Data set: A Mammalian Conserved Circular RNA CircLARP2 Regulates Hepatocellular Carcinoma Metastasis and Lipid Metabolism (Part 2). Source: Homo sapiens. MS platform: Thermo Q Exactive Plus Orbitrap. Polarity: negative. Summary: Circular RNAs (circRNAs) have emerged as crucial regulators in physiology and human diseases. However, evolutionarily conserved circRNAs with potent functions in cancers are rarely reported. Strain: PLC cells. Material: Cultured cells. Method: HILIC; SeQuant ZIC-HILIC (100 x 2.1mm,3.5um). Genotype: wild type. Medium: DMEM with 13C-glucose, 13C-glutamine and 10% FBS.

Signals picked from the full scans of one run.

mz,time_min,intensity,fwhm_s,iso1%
829.644,10.13,2.8e5,3,57
132.868,10.13,3.5e5,9,-
803.629,10.15,2.8e5,3,45
132.868,10.16,3.9e5,2,-
217.952,10.18,2.9e5,18,-
816.613,10.18,8.0e5,3,45
609.557,10.18,4.5e5,3,44
884.601,10.18,3.4e5,3,64
695.504,10.18,2.4e5,3,-
129.976,10.18,2.3e5,4,-
245.983,10.18,2.1e5,17,-
952.587,10.18,1.8e5,3,68
239.096,10.21,1.8e5,12,-
132.868,10.22,4.5e5,3,-
173.962,10.22,2.4e5,17,-
654.571,10.22,1.6e5,2,-
102.957,10.22,3.8e5,6,-
117.919,10.23,3.7e5,12,-
132.868,10.24,5.3e5,3,-
129.976,10.24,3.3e5,2,-
229.020,10.24,1.5e5,17,-
159.975,10.24,7.5e5,13,11
102.957,10.24,5.0e5,2,-
102.938,10.25,3.5e5,13,-
132.942,10.25,2.5e5,16,-
132.923,10.25,2.1e5,9,-
160.974,10.25,2.0e5,9,-
578.869,10.25,3.5e5,4,-
656.885,10.26,9.7e5,4,14
792.860,10.26,3.3e5,3,17
714.844,10.26,2.1e5,3,13
444.891,10.26,1.7e5,4,-
724.873,10.26,6.3e5,4,13
646.856,10.26,2.4e5,4,15
589.901,10.26,2.3e5,4,-
860.848,10.27,2.2e5,3,-
129.976,10.30,2.7e5,3,-
818.629,10.30,3.6e5,3,59
886.616,10.30,1.8e5,3,64
821.639,10.31,2.0e5,3,48
